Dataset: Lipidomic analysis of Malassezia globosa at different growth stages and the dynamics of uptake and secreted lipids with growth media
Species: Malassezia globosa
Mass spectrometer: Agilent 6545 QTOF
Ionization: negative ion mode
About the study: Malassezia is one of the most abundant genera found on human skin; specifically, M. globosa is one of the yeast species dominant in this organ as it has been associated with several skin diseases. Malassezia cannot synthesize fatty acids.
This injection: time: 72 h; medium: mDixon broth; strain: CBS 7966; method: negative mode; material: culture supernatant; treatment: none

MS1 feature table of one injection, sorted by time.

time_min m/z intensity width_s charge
20.46 1381.318 2.4e3 6 -
20.46 371.067 1.2e3 5 -
20.47 190.019 1.9e3 10 -
20.47 297.048 1.7e3 5 -
20.47 219.028 1.2e3 9 -
20.48 1382.316 2.0e3 5 1
20.48 265.149 1.3e3 6 -
20.48 490.317 9.2e2 4 -
20.48 1379.318 1.6e3 6 1
20.49 1495.312 1.9e3 6 1
20.49 175.873 1.1e3 14 -
20.49 309.176 9.3e2 4 -
20.51 558.331 1.0e3 7 -
20.53 713.623 9.9e2 5 -
20.54 339.328 9.6e2 7 -
20.56 187.004 2.2e3 11 -
20.56 446.319 1.1e3 4 -
20.57 144.052 1.1e3 3 -
20.57 145.049 2.0e3 5 -
20.57 291.051 1.7e3 4 -
20.57 191.001 1.5e3 4 -
20.57 218.053 1.3e3 7 -
20.57 1685.397 9.2e2 7 1
20.57 813.601 9.2e2 8 -
20.58 240.060 1.1e3 5 -
20.58 453.292 1.0e3 14 -
20.58 429.269 1.0e3 9 -
20.58 313.079 2.5e3 5 1
20.58 457.300 1.6e3 9 1
20.58 104.021 1.3e3 4 -
20.58 202.999 1.1e3 7 -
20.58 290.055 1.1e3 5 -
20.59 186.007 1.9e3 9 -
20.59 115.001 1.7e3 2 -
20.59 204.000 1.6e3 5 -
20.59 134.894 1.3e3 4 -
20.59 261.004 9.3e2 7 -
20.59 260.008 1.1e3 4 -
20.59 275.055 1.1e3 3 -
20.60 128.999 1.7e3 4 -
